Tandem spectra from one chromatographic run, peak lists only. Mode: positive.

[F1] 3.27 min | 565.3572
[565.3557,1.00], [563.0204,0.05], [561.4679,0.04], [482.9560,0.05], [450.2323,0.07], [444.8349,0.03], [424.9349,0.04], [359.8907,0.05], [337.1367,0.07], [326.8505,0.06], [320.0373,0.05], [282.1373,0.04], [264.2828,0.04], [247.3044,0.03], [192.9138,0.04], [188.1041,0.05], [169.0786,0.04], [87.0782,0.04]

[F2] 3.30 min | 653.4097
[653.4055,1.00], [651.3970,0.05], [629.1595,0.03], [590.8257,0.05], [565.0281,0.05], [550.7853,0.03], [535.1828,0.04], [510.5048,0.04], [499.0950,0.05], [438.1948,0.03], [367.9659,0.05], [315.0037,0.03], [303.1750,0.04], [300.1385,0.04], [238.9162,0.02], [207.1285,0.03], [206.0565,0.04], [86.0954,0.03]

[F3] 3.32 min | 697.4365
[697.4360,1.00], [695.4936,0.02], [663.1581,0.02], [641.2346,0.03], [612.8596,0.02], [553.8306,0.02], [552.8655,0.02], [538.8644,0.02], [510.0687,0.02], [456.8500,0.02], [416.7820,0.02], [395.9981,0.02], [393.2092,0.02], [318.9429,0.02], [310.1472,0.02], [200.9583,0.02], [200.1018,0.02], [187.9101,0.02]

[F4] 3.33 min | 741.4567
[741.4544,1.00], [739.3937,0.04], [736.1231,0.05], [726.3925,0.05], [678.0901,0.04], [676.3257,0.05], [631.9427,0.04], [627.8702,0.06], [539.8134,0.05], [528.8615,0.04], [527.9446,0.04], [487.0204,0.03], [389.8146,0.05], [335.1573,0.06], [333.0331,0.04], [322.8905,0.04], [228.1070,0.05], [201.0522,0.04]

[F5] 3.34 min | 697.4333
[697.4322,1.00], [695.4215,0.06], [669.8330,0.03], [643.9947,0.02], [638.8837,0.02], [624.8671,0.03], [588.8279,0.02], [561.1904,0.03], [531.0194,0.03], [529.2512,0.03], [521.0532,0.03], [468.9008,0.04], [424.9291,0.03], [410.9704,0.03], [299.9449,0.03], [223.1610,0.03], [199.0407,0.03], [80.9485,0.03]

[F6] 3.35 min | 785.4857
[785.4826,1.00], [715.7307,0.06], [715.4103,0.07], [698.7480,0.05], [644.0197,0.06], [593.9894,0.05], [591.4635,0.06], [578.9901,0.06], [495.6823,0.06], [466.2806,0.06], [390.1248,0.06], [342.8093,0.06], [228.9325,0.06], [184.0919,0.05], [162.0518,0.07], [136.0751,0.05], [110.0713,0.05], [104.0539,0.04]

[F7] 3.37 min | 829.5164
[829.5102,1.00], [775.5184,0.10], [767.9796,0.06], [767.2131,0.06], [732.3693,0.06], [724.3648,0.06], [707.2756,0.09], [691.3647,0.09], [550.6807,0.06], [512.8804,0.07], [434.8725,0.06], [363.8227,0.06], [355.6800,0.06], [343.2018,0.09], [336.1689,0.06], [297.1321,0.06], [273.1971,0.05], [228.1301,0.10]

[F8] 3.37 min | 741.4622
[741.4601,1.00], [739.5043,0.08], [739.4703,0.09], [739.3694,0.12], [725.0797,0.06], [720.8813,0.06], [708.3738,0.06], [696.6660,0.06], [647.3102,0.07], [591.9663,0.07], [555.0423,0.08], [523.2540,0.07], [516.2884,0.06], [490.2133,0.06], [394.8514,0.08], [356.8513,0.06], [343.0287,0.10], [133.0842,0.09]

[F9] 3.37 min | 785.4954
[785.4844,1.00], [783.4672,0.06], [783.4290,0.09], [765.5148,0.06], [698.8749,0.07], [654.9226,0.06], [634.6852,0.07], [557.0105,0.08], [438.8776,0.10], [414.8322,0.06], [407.8701,0.08], [391.0921,0.07], [379.0889,0.07], [358.8439,0.07], [351.0410,0.05], [256.1280,0.08], [242.9878,0.08], [225.0530,0.06]

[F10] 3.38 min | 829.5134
[829.5117,1.00], [827.0977,0.08], [815.8859,0.11], [789.6089,0.08], [733.8803,0.12], [726.6781,0.08], [698.7749,0.09], [634.9166,0.10], [613.2133,0.10], [580.9135,0.09], [344.2050,0.08], [343.2119,0.11], [333.8406,0.08], [268.9592,0.09], [209.1145,0.09], [209.0156,0.08], [146.0948,0.08], [132.9900,0.08]

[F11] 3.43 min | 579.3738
[579.3741,1.00], [577.3774,0.08], [577.1331,0.10], [576.8605,0.09], [535.3036,0.08], [510.0228,0.07], [454.2574,0.08], [438.8486,0.10], [420.9883,0.08], [418.8166,0.11], [376.9448,0.08], [355.2633,0.10], [312.8745,0.09], [307.0612,0.10], [267.8197,0.08], [257.2276,0.12], [215.1176,0.10], [196.9887,0.09]

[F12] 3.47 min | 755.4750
[755.4766,1.00], [716.1011,0.02], [694.9159,0.04], [682.3157,0.04], [651.0425,0.02], [634.7034,0.03], [622.8015,0.02], [622.0392,0.03], [600.8319,0.04], [588.9773,0.03], [543.7955,0.02], [516.6756,0.02], [511.9727,0.03], [490.5577,0.02], [487.0242,0.03], [452.8920,0.02], [382.9304,0.03], [323.7506,0.02]

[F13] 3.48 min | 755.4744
[755.4753,1.00], [753.4615,0.05], [747.9920,0.04], [734.8358,0.03], [708.5670,0.04], [692.3043,0.03], [682.7729,0.03], [646.0388,0.04], [621.7460,0.04], [594.8641,0.03], [594.7425,0.04], [578.1976,0.04], [561.0906,0.04], [556.2156,0.04], [488.2681,0.05], [446.9102,0.04], [440.4415,0.04], [261.0968,0.04]

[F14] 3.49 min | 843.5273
[843.5254,1.00], [819.7191,0.08], [818.8923,0.04], [804.3832,0.05], [749.9431,0.06], [741.6113,0.04], [712.6959,0.04], [710.8904,0.05], [695.8680,0.04], [655.4713,0.04], [601.0030,0.04], [598.7182,0.04], [596.9672,0.04], [526.7820,0.04], [455.1462,0.05], [315.1423,0.04], [287.1345,0.04], [209.1383,0.05]

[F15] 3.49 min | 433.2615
[433.2586,1.00], [431.2473,0.13], [395.1187,0.12], [394.9629,0.08], [394.2640,0.07], [358.2782,0.11], [353.0820,0.09], [348.8738,0.11], [337.2166,0.10], [334.9159,0.10], [333.0077,0.09], [281.0658,0.10], [264.1862,0.16], [246.9861,0.07], [235.1604,0.07], [145.1010,0.13], [133.1015,0.09], [89.0618,0.10]

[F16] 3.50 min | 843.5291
[843.5256,1.00], [835.2897,0.05], [830.8948,0.09], [823.8478,0.08], [789.9289,0.04], [769.4374,0.05], [744.8673,0.05], [725.8807,0.05], [697.8511,0.05], [682.5547,0.07], [643.9873,0.05], [570.4012,0.05], [511.8375,0.05], [465.8602,0.06], [390.0653,0.05], [351.1870,0.08], [259.0368,0.06], [83.0247,0.06]

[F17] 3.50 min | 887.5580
[887.5512,1.00], [856.7664,0.25], [856.0205,0.18], [815.5911,0.14], [801.6858,0.19], [781.1669,0.11], [729.1837,0.11], [691.7997,0.23], [668.8541,0.11], [588.3005,0.14], [585.8129,0.15], [485.5169,0.13], [473.6940,0.11], [433.9156,0.19], [361.0456,0.17], [159.0914,0.13], [134.0886,0.11], [119.0462,0.12]

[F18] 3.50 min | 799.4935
[799.4994,1.00], [797.4858,0.14], [768.6517,0.08], [761.7010,0.09], [754.8647,0.09], [738.7396,0.08], [713.2952,0.11], [700.6489,0.07], [694.7725,0.08], [544.8137,0.08], [492.7039,0.08], [489.8844,0.07], [446.7285,0.07], [393.0416,0.06], [386.7768,0.07], [343.1727,0.08], [339.1771,0.10], [216.8694,0.06]

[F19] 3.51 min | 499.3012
[499.2976,1.00], [497.2681,0.06], [496.3044,0.07], [454.8414,0.05], [430.8956,0.07], [386.9356,0.06], [316.9302,0.05], [316.8014,0.05], [307.2673,0.05], [299.0405,0.06], [289.2685,0.05], [252.9129,0.06], [251.0998,0.06], [179.1369,0.08], [159.0475,0.07], [158.0898,0.05], [133.0835,0.07], [132.1019,0.10]

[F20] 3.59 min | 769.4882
[769.4842,1.00], [765.9583,0.10], [762.8948,0.06], [705.9011,0.07], [653.0534,0.06], [632.8466,0.06], [564.1386,0.06], [474.7343,0.06], [466.9239,0.08], [462.8524,0.05], [440.8186,0.06], [315.1630,0.06], [266.1256,0.05], [217.0842,0.10], [209.1023,0.06], [202.1258,0.06], [120.0810,0.06], [89.0553,0.06]

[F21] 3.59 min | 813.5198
[813.5162,1.00], [810.5230,0.05], [810.0954,0.05], [809.4143,0.05], [801.5610,0.06], [789.7700,0.09], [775.6050,0.12], [763.4222,0.07], [762.1779,0.05], [708.4930,0.06], [672.6454,0.06], [616.3291,0.06], [614.8890,0.06], [608.2166,0.06], [581.8163,0.05], [492.2497,0.06], [288.1579,0.06], [225.1590,0.05]

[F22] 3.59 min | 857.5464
[857.5438,1.00], [854.2570,0.09], [851.9795,0.19], [851.4778,0.07], [832.4799,0.14], [828.7886,0.09], [827.9964,0.13], [796.0654,0.08], [754.4025,0.08], [733.8405,0.09], [686.7675,0.07], [530.8687,0.09], [488.8136,0.08], [487.1914,0.08], [226.1245,0.08], [217.0813,0.09], [195.1469,0.08], [176.0411,0.08]

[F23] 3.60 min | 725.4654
[725.4684,1.00], [723.4212,0.07], [694.3811,0.04], [674.3613,0.06], [664.7302,0.03], [661.5013,0.03], [660.8959,0.03], [644.0015,0.03], [598.5674,0.03], [574.0796,0.03], [565.8010,0.04], [565.1097,0.03], [311.1525,0.03], [257.1266,0.04], [143.1178,0.03], [132.9871,0.04], [128.0748,0.04], [106.0238,0.04]

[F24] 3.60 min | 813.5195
[813.5174,1.00], [769.8495,0.06], [759.6609,0.04], [709.0983,0.04], [704.7863,0.04], [695.1274,0.05], [664.8611,0.06], [636.4424,0.05], [475.6851,0.05], [461.2419,0.04], [454.9501,0.04], [347.1873,0.05], [274.0877,0.04], [270.9986,0.04], [136.0775,0.07], [110.0723,0.05], [89.0595,0.06], [84.0807,0.06]

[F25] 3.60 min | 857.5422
[857.5397,1.00], [852.0096,0.08], [823.7125,0.06], [816.4658,0.05], [752.8267,0.06], [751.3258,0.05], [726.7944,0.05], [700.3544,0.05], [474.2303,0.05], [308.8888,0.05], [272.1142,0.06], [248.1414,0.06], [183.1223,0.05], [159.0915,0.08], [144.0657,0.06], [138.0602,0.05], [131.1207,0.06], [120.0791,0.05]

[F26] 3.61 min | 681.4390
[681.4399,1.00], [642.3516,0.11], [622.0362,0.10], [579.7956,0.08], [565.8260,0.06], [532.8727,0.06], [525.2792,0.09], [522.8313,0.08], [514.0939,0.07], [492.2070,0.05], [487.0181,0.05], [444.9359,0.06], [332.0760,0.06], [276.8161,0.05], [250.1764,0.09], [228.1426,0.07], [158.9659,0.10], [146.0965,0.08]

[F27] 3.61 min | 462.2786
[462.2784,1.00], [388.2489,0.07], [368.4137,0.09], [363.1690,0.07], [362.8901,0.09], [309.1960,0.08], [308.0031,0.08], [285.1856,0.08], [257.1900,0.07], [227.1313,0.07], [203.1451,0.08], [192.1237,0.09], [169.1156,0.08], [159.0284,0.07], [147.1054,0.15], [138.0978,0.10], [103.0750,0.09], [89.0607,0.14]

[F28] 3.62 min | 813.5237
[811.3845,0.42], [809.0513,0.89], [806.4197,0.46], [784.4973,0.57], [763.9133,0.39], [763.3954,0.46], [755.5768,1.00], [704.0330,0.39], [688.7662,0.43], [686.7023,0.45], [626.2711,0.51], [544.2645,0.59], [524.1700,0.43], [512.2444,0.42], [353.9258,0.53], [250.1771,0.65], [237.1581,0.43], [102.0544,0.42]

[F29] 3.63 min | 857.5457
[857.5369,1.00], [855.5317,0.13], [855.4460,0.14], [854.5054,0.12], [832.3852,0.17], [807.9227,0.14], [769.4088,0.14], [751.4835,0.12], [646.3179,0.19], [641.3398,0.15], [628.8029,0.12], [616.7834,0.13], [616.0643,0.14], [566.8295,0.12], [391.2328,0.12], [231.1009,0.12], [138.0585,0.15], [133.1187,0.12]

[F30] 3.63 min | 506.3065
[506.3015,1.00], [503.3171,0.11], [469.2303,0.08], [463.1819,0.07], [408.9773,0.11], [400.9486,0.09], [384.8225,0.08], [333.1027,0.11], [324.7748,0.13], [304.1872,0.09], [286.8499,0.09], [285.1923,0.21], [275.9963,0.09], [235.1315,0.13], [183.0957,0.10], [175.9573,0.10], [166.0745,0.15], [158.9020,0.10]

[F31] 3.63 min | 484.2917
[484.2976,1.00], [482.3553,0.08], [445.2072,0.12], [441.9349,0.10], [432.8949,0.10], [427.0762,0.09], [402.9099,0.10], [393.9847,0.10], [347.0703,0.08], [334.2005,0.18], [308.2647,0.07], [172.9412,0.10], [168.9362,0.09], [147.0997,0.17], [142.9399,0.08], [139.0793,0.13], [90.0667,0.07], [82.9432,0.08]

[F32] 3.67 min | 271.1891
[271.1927,1.00], [266.1902,0.05], [264.9042,0.02], [255.1573,0.05], [248.9027,0.04], [230.8846,0.03], [219.1404,0.05], [195.1037,0.05], [165.0694,0.04], [97.0770,0.03]

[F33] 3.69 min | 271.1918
[271.1898,1.00], [257.9933,0.06], [232.0128,0.06], [229.8424,0.12], [228.9470,0.08], [166.9632,0.06], [82.9431,0.08]

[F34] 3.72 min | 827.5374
[827.5323,1.00], [823.5376,0.07], [815.4315,0.09], [797.8047,0.08], [782.5037,0.07], [760.2746,0.07], [759.8500,0.09], [721.3679,0.08], [720.8872,0.10], [690.8893,0.06], [666.3482,0.07], [642.3029,0.08], [612.9016,0.07], [514.2692,0.06], [495.8256,0.07], [380.9149,0.09], [241.0845,0.07], [117.0881,0.06]

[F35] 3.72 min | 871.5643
[871.5529,1.00], [868.6055,0.12], [852.0823,0.07], [724.9115,0.09], [720.7441,0.07], [708.7736,0.08], [698.6876,0.09], [680.3390,0.08], [642.7130,0.08], [531.8145,0.09], [410.6923,0.07], [407.1665,0.08], [392.7106,0.07], [388.7196,0.07], [327.8124,0.07], [157.0872,0.09], [129.1047,0.12], [86.0965,0.07]

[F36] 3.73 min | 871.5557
[871.5524,1.00], [863.6553,0.09], [859.1624,0.09], [857.9821,0.14], [845.5707,0.19], [782.0938,0.06], [698.6228,0.06], [608.0165,0.06], [563.7619,0.07], [543.2869,0.07], [446.8936,0.06], [431.1858,0.06], [392.7283,0.06], [383.0336,0.07], [356.2328,0.07], [192.0824,0.06], [156.1032,0.06], [135.0039,0.06]

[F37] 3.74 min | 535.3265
[535.3333,1.00], [533.3252,0.08], [518.2051,0.04], [516.2969,0.05], [506.2733,0.04], [488.2945,0.06], [474.8965,0.04], [397.3100,0.09], [387.9933,0.06], [357.2051,0.08], [339.9247,0.07], [330.1929,0.04], [274.1543,0.05], [249.1705,0.10], [169.1154,0.05], [158.0924,0.16], [147.0946,0.04], [89.0567,0.04]

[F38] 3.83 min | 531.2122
[529.3090,0.60], [528.8235,0.51], [487.2116,0.60], [422.9217,0.58], [361.0388,0.54], [356.2855,0.63], [356.1898,0.57], [355.1936,1.00], [311.1911,0.49], [310.2273,0.45], [299.9238,0.42], [281.2405,0.69], [263.1783,0.60], [203.0526,0.48], [166.1139,0.85], [165.1028,0.63], [161.1182,0.66], [111.0095,0.67]

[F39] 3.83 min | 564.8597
[564.8516,1.00], [543.3085,0.09], [540.6100,0.10], [529.1773,0.09], [510.8115,0.08], [465.0447,0.10], [449.8011,0.09], [446.9480,0.07], [375.0914,0.07], [362.8497,0.08], [305.1119,0.07], [298.1877,0.09], [270.9783,0.07], [255.1621,0.07], [249.1744,0.15], [247.1562,0.08], [176.1219,0.11], [133.0871,0.12]

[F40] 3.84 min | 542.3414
[542.3376,1.00], [540.3217,0.07], [540.0238,0.06], [511.7876,0.07], [461.2750,0.06], [390.1226,0.04], [379.9483,0.08], [378.8581,0.04], [371.9917,0.07], [367.2770,0.11], [339.2401,0.08], [330.9859,0.06], [330.8001,0.05], [249.9944,0.06], [249.1659,0.06], [191.1283,0.05], [161.1181,0.05], [103.0751,0.11]

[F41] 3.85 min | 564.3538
[564.3518,1.00], [561.3635,0.06], [540.0339,0.08], [482.7755,0.07], [475.2831,0.07], [433.2159,0.06], [416.8522,0.08], [403.1353,0.07], [375.0149,0.08], [335.0132,0.07], [334.9271,0.08], [255.1552,0.07], [236.8314,0.06], [235.1615,0.06], [219.0705,0.07], [209.1274,0.10], [194.1241,0.07], [165.1074,0.09]

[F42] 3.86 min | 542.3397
[542.3376,1.00], [505.2442,0.06], [504.5045,0.08], [464.9877,0.07], [392.8616,0.07], [378.7898,0.05], [353.1784,0.07], [353.0920,0.06], [343.1296,0.06], [282.9299,0.06], [238.1496,0.08], [198.1345,0.05], [195.1319,0.07], [191.1276,0.10], [182.1273,0.06], [177.1169,0.07], [145.1076,0.09], [87.0426,0.08]

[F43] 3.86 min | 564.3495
[564.3505,1.00], [510.0310,0.10], [505.1743,0.08], [499.0079,0.09], [498.3143,0.11], [468.0418,0.11], [463.0094,0.12], [460.2951,0.11], [446.8311,0.08], [426.9976,0.09], [390.9941,0.08], [375.1027,0.09], [337.2384,0.13], [326.1761,0.07], [297.9415,0.10], [275.1726,0.14], [238.1526,0.10], [169.1172,0.11]

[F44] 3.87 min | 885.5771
[885.5768,1.00], [881.7957,0.17], [870.4330,0.09], [823.7372,0.08], [819.1218,0.08], [805.0045,0.11], [786.4878,0.08], [707.9451,0.09], [654.3853,0.08], [352.8580,0.09], [299.1424,0.15], [281.1273,0.08], [265.1786,0.08], [240.9624,0.09], [230.1113,0.10], [183.1283,0.08], [168.0113,0.08], [130.1069,0.08]

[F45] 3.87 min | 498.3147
[498.3090,1.00], [495.3008,0.07], [444.2830,0.08], [412.8141,0.06], [368.9592,0.06], [361.9038,0.08], [361.1037,0.03], [336.9203,0.09], [321.2417,0.10], [307.2819,0.07], [289.1282,0.05], [245.0696,0.05], [226.9504,0.05], [221.1338,0.06], [165.0675,0.04], [147.1123,0.10], [133.0884,0.10], [89.0611,0.08]

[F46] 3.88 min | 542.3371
[542.3387,1.00], [540.7460,0.07], [539.8392,0.14], [531.8436,0.07], [506.3055,0.06], [503.2756,0.06], [472.4853,0.07], [472.4390,0.06], [465.2785,0.06], [419.1576,0.07], [407.0913,0.06], [369.2542,0.06], [364.7307,0.07], [268.1671,0.07], [219.8971,0.08], [198.1346,0.07], [147.1012,0.06], [89.0595,0.08]

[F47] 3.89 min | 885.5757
[885.5698,1.00], [883.7178,0.13], [883.5214,0.12], [861.9789,0.09], [837.8415,0.07], [833.3765,0.14], [792.7468,0.08], [740.9825,0.07], [653.7045,0.07], [603.2430,0.08], [584.2618,0.07], [531.6178,0.07], [446.8570,0.07], [433.3075,0.08], [348.1689,0.08], [261.1061,0.08], [254.1170,0.08], [221.1198,0.07]

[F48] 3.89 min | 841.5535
[841.5497,1.00], [828.9742,0.16], [826.1466,0.07], [809.1873,0.09], [760.9058,0.08], [744.9595,0.07], [659.3462,0.08], [651.1798,0.08], [625.3486,0.06], [590.9495,0.08], [585.5227,0.08], [583.9990,0.06], [578.5206,0.06], [510.6945,0.08], [410.1848,0.07], [267.1260,0.08], [240.9729,0.09], [136.0822,0.06]

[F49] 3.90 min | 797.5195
[797.5220,1.00], [795.4618,0.11], [786.2754,0.06], [754.3093,0.08], [753.1161,0.06], [740.0561,0.09], [727.9557,0.06], [704.3325,0.06], [701.4175,0.07], [682.3035,0.06], [678.7023,0.10], [666.7586,0.09], [615.3414,0.08], [495.8053,0.06], [386.7740,0.08], [348.1657,0.08], [340.9021,0.08], [107.0414,0.07]

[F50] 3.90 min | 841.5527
[841.5522,1.00], [836.2314,0.17], [821.4530,0.10], [764.8935,0.08], [761.0422,0.09], [754.3994,0.10], [753.6450,0.10], [709.1579,0.09], [697.9080,0.09], [680.7994,0.09], [674.0237,0.10], [663.1668,0.15], [643.7866,0.10], [600.1732,0.13], [556.3619,0.10], [491.4765,0.11], [419.9553,0.08], [233.1360,0.08]

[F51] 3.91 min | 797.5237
[797.5215,1.00], [795.5034,0.10], [795.4330,0.11], [792.8834,0.12], [786.0521,0.23], [693.2585,0.11], [669.2748,0.11], [654.4677,0.14], [633.0317,0.14], [632.0551,0.10], [623.5956,0.16], [613.2770,0.10], [527.0228,0.12], [409.8925,0.13], [255.1104,0.13], [245.0825,0.10], [201.9760,0.10], [103.0815,0.11]

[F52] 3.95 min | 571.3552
[571.3536,1.00], [569.8466,0.09], [560.8774,0.08], [540.7654,0.10], [533.2271,0.08], [514.8532,0.07], [512.3260,0.10], [461.1934,0.07], [443.0112,0.07], [434.8587,0.10], [399.0703,0.08], [340.2179,0.07], [205.1454,0.08], [192.9967,0.07], [161.1201,0.11], [133.0886,0.16], [131.0685,0.07], [128.9531,0.07]

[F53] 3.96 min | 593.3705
[593.3679,1.00], [591.3796,0.04], [580.6863,0.04], [577.2791,0.04], [537.0425,0.04], [533.9031,0.06], [482.9855,0.05], [454.2563,0.05], [354.9096,0.06], [350.8676,0.03], [331.1998,0.06], [268.9413,0.04], [250.1719,0.05], [249.1687,0.05], [242.1696,0.06], [191.1343,0.05], [133.0883,0.07], [89.0605,0.12]

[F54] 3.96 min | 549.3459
[549.3452,1.00], [529.2116,0.06], [514.3287,0.05], [443.8874,0.05], [405.1749,0.06], [373.2208,0.05], [370.8965,0.05], [359.3013,0.05], [347.1778,0.05], [288.9322,0.09], [205.1444,0.06], [193.1488,0.05], [187.1489,0.06], [165.0995,0.06], [159.0965,0.05], [147.0994,0.05], [133.0873,0.12], [131.0717,0.05]

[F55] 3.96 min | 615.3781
[615.3794,1.00], [613.4022,0.09], [607.4179,0.14], [607.3678,0.08], [592.2317,0.11], [574.2111,0.15], [512.7878,0.07], [497.8199,0.07], [489.0192,0.07], [479.7899,0.10], [477.9619,0.07], [429.1681,0.15], [321.2378,0.08], [319.1947,0.10], [292.6792,0.10], [191.1303,0.08], [177.1117,0.09], [87.0434,0.08]

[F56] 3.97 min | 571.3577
[571.3605,1.00], [511.2257,0.08], [476.3303,0.06], [475.7575,0.07], [447.2519,0.07], [444.2154,0.06], [431.9558,0.08], [401.8750,0.07], [389.1483,0.09], [299.1242,0.06], [213.1133,0.06], [205.1410,0.08], [191.1262,0.06], [161.1157,0.06], [147.0998,0.10], [133.0888,0.14], [103.0763,0.15], [100.0752,0.07]

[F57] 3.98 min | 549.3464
[549.3406,1.00], [546.8587,0.10], [526.8264,0.05], [523.8063,0.09], [507.0364,0.05], [487.9587,0.07], [455.1854,0.06], [274.1763,0.06], [254.9324,0.05], [235.1523,0.05], [231.1432,0.07], [231.0329,0.06], [227.1531,0.07], [205.1448,0.06], [161.1158,0.07], [144.0780,0.06], [133.0861,0.05], [117.0900,0.06]

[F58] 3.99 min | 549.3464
[549.3441,1.00], [529.1977,0.05], [469.9373,0.06], [468.9514,0.05], [412.8844,0.05], [381.1712,0.05], [349.2792,0.05], [345.0600,0.05], [321.1289,0.05], [320.1761,0.05], [242.9671,0.07], [220.1631,0.06], [169.1260,0.06], [165.0999,0.07], [149.1299,0.05], [101.0955,0.05], [89.0599,0.05], [85.0665,0.07]

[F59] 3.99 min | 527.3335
[527.3314,1.00], [525.6539,0.08], [525.3046,0.08], [506.7120,0.14], [414.9212,0.13], [411.2928,0.09], [295.0322,0.09], [276.9553,0.06], [219.1259,0.07], [187.1156,0.08], [187.0957,0.10], [175.0987,0.09], [165.0979,0.08], [161.1176,0.14], [147.1051,0.17], [116.0852,0.10], [103.0775,0.11], [89.0593,0.08]

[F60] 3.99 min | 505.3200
[505.3139,1.00], [503.3010,0.07], [478.9783,0.09], [452.8417,0.07], [406.4882,0.09], [358.8613,0.08], [333.1051,0.07], [316.1336,0.06], [274.9152,0.07], [223.1577,0.09], [215.1280,0.09], [178.8894,0.07], [134.0973,0.08], [133.0877,0.06], [104.0855,0.07], [90.0621,0.07], [87.0434,0.06], [81.0689,0.11]

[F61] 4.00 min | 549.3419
[549.3459,1.00], [533.1429,0.07], [512.8115,0.07], [487.1815,0.05], [486.3143,0.06], [483.3134,0.09], [441.1189,0.05], [432.9142,0.05], [423.1557,0.05], [355.2173,0.05], [342.8654,0.05], [337.1038,0.08], [334.9711,0.06], [287.1594,0.08], [283.9106,0.05], [161.1164,0.06], [147.1082,0.07], [103.0778,0.09]

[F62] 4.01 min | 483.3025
[483.3046,1.00], [463.2306,0.11], [461.2677,0.06], [434.8035,0.13], [414.2524,0.11], [369.9266,0.07], [358.8696,0.11], [289.9761,0.10], [285.0851,0.07], [241.1151,0.07], [203.1530,0.11], [187.1558,0.06], [181.1158,0.09], [158.0951,0.07], [133.0858,0.10], [131.0736,0.08], [119.1050,0.08], [117.9614,0.09]

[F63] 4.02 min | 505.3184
[505.3137,1.00], [502.8093,0.07], [502.3262,0.13], [484.2572,0.08], [463.2420,0.05], [457.2166,0.06], [452.9168,0.08], [361.2424,0.05], [345.1807,0.05], [338.0806,0.09], [334.8978,0.09], [331.2686,0.06], [324.9251,0.10], [210.1253,0.05], [178.1171,0.07], [147.1003,0.08], [89.0558,0.10], [87.0407,0.11]

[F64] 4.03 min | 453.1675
[453.1686,1.00], [429.0896,0.08], [416.2753,0.05], [400.1133,0.06], [396.9090,0.06], [359.2479,0.06], [356.8826,0.06], [296.1648,0.10], [274.8100,0.07], [259.1628,0.07], [215.0623,0.04], [192.9271,0.14], [186.1247,0.08], [80.9507,0.10]

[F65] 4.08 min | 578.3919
[557.3189,0.30], [520.2456,0.34], [516.0846,0.30], [468.1910,0.44], [444.9890,0.31], [442.2777,0.30], [345.0367,0.33], [319.1922,0.40], [297.1185,0.34], [281.1785,0.41], [262.1700,0.43], [219.1615,0.41], [217.0228,0.28], [207.1625,0.28], [205.1447,0.57], [188.1350,0.27], [147.1048,1.00], [104.0806,0.34]

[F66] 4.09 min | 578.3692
[578.3616,1.00], [559.0373,0.08], [558.9559,0.09], [555.2831,0.10], [553.2550,0.10], [494.3004,0.08], [466.7773,0.10], [444.2592,0.10], [435.2717,0.09], [402.1929,0.09], [367.1828,0.08], [325.1734,0.10], [198.1333,0.08], [180.0948,0.09], [176.1082,0.09], [133.0853,0.08], [103.0746,0.08], [89.0562,0.08]

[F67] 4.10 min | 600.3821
[600.3791,1.00], [598.3814,0.04], [587.6474,0.09], [586.3362,0.04], [570.8966,0.04], [537.1352,0.08], [453.2522,0.07], [439.2974,0.05], [355.2271,0.05], [327.9444,0.06], [214.8917,0.06], [158.0929,0.07], [147.0959,0.05], [136.0476,0.05], [126.0285,0.04], [101.0590,0.05], [97.9943,0.06], [89.0605,0.06]

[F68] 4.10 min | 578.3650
[578.3649,1.00], [576.4161,0.08], [543.0012,0.10], [542.3231,0.08], [541.8901,0.08], [541.8353,0.09], [524.8089,0.08], [514.4000,0.07], [513.2708,0.09], [491.9613,0.07], [390.8423,0.08], [342.8470,0.07], [235.0562,0.08], [226.9524,0.12], [177.1130,0.08], [157.0885,0.09], [103.0775,0.12], [89.0578,0.08]

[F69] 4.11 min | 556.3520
[556.3498,1.00], [553.3557,0.11], [526.8777,0.08], [501.0481,0.07], [486.7756,0.07], [446.9273,0.08], [438.2836,0.07], [332.0159,0.08], [191.1280,0.08], [190.0531,0.06], [178.0990,0.08], [154.1031,0.07], [152.1093,0.07], [147.1044,0.07], [131.0882,0.08], [115.0731,0.07], [103.0755,0.14], [89.0587,0.15]

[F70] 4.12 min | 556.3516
[556.3519,1.00], [553.3210,0.07], [523.3136,0.06], [513.9203,0.05], [477.9337,0.09], [398.7634,0.07], [370.8917,0.07], [247.1498,0.05], [236.8838,0.06], [226.9180,0.07], [201.1280,0.05], [189.0761,0.07], [183.1334,0.07], [172.1081,0.10], [148.1047,0.06], [147.1031,0.07], [133.0866,0.08], [89.0622,0.06]

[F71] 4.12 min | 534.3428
[495.8124,0.66], [455.9028,0.73], [453.7426,1.00], [445.0737,0.63], [406.7843,0.59], [388.6805,0.88], [387.1522,0.61], [337.2234,1.00], [337.0932,0.76], [333.8831,0.59], [265.2044,0.59], [233.1704,0.76], [205.1496,0.98], [191.0911,0.83], [179.0962,1.00], [166.1219,0.85], [153.0545,0.78], [113.0000,0.71]

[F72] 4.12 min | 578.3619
[578.3688,1.00], [576.3743,0.05], [548.5053,0.07], [508.7881,0.05], [495.2368,0.05], [480.0278,0.06], [442.2584,0.05], [431.7070,0.07], [324.8971,0.06], [320.8229,0.07], [318.1992,0.05], [295.8260,0.06], [285.7069,0.07], [219.1614,0.07], [191.1203,0.08], [183.1003,0.08], [147.1039,0.07], [107.0685,0.06]

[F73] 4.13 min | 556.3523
[556.3511,1.00], [553.3258,0.08], [512.8152,0.06], [472.8737,0.06], [444.5331,0.06], [439.2539,0.06], [406.8210,0.05], [376.3587,0.06], [341.9361,0.05], [338.2273,0.06], [318.8846,0.05], [249.1807,0.09], [195.1262,0.06], [183.1324,0.07], [177.1153,0.07], [147.0989,0.05], [142.9917,0.07], [90.9770,0.06]

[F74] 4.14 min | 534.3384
[534.3397,1.00], [531.8169,0.12], [530.7810,0.12], [497.2259,0.13], [478.9278,0.10], [347.9952,0.09], [345.1966,0.10], [330.1776,0.12], [271.9010,0.11], [241.0107,0.09], [218.9040,0.10], [215.1452,0.10], [202.1398,0.09], [184.8858,0.09], [179.1232,0.10], [138.0888,0.13], [103.0787,0.20], [89.0584,0.10]

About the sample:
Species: Homo sapiens
MS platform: maXis
Preparation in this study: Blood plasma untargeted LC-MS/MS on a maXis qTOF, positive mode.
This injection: clinical group: before antibiotics; material: blood plasma; time: 360 min after dosing; treatment: probe drugs (omeprazole, dextromethorphan, caffeine, midazolam); method: LC-MS/MS positive mode maXis
Data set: INN - Drug Metabolism Blood
Repository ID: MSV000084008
